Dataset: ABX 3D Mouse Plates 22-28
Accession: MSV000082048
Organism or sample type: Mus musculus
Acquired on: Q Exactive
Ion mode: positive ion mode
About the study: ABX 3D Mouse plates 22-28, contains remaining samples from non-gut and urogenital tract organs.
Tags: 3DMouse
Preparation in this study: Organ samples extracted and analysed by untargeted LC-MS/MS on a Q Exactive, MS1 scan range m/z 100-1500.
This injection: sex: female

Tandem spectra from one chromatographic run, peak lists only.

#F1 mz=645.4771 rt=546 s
69.045 / 0.047
335.219 / 0.103
339.187 / 0.036
339.229 / 1.000
339.267 / 0.052
340.231 / 0.151
645.469 / 0.229

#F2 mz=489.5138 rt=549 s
57.070 / 0.055
60.971 / 0.036
265.062 / 0.327
321.125 / 0.373
377.189 / 0.645
378.189 / 0.087
390.256 / 0.041
433.251 / 0.213
473.447 / 0.047
489.516 / 1.000

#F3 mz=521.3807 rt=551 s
67.908 / 0.045
81.070 / 0.047
95.086 / 0.050
181.083 / 0.055
217.015 / 0.049
361.882 / 0.075
405.986 / 0.054
459.654 / 0.064
521.383 / 1.000

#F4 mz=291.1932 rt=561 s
189.071 / 0.059
269.057 / 0.273
291.194 / 1.000

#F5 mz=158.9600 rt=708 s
62.929 / 0.041
72.937 / 0.051
76.933 / 0.375
94.944 / 0.094
113.964 / 0.047
115.964 / 0.088
117.960 / 1.000
121.966 / 0.049
128.951 / 0.042
130.966 / 0.084
131.974 / 0.041
135.970 / 0.199
135.982 / 0.104
148.977 / 0.188
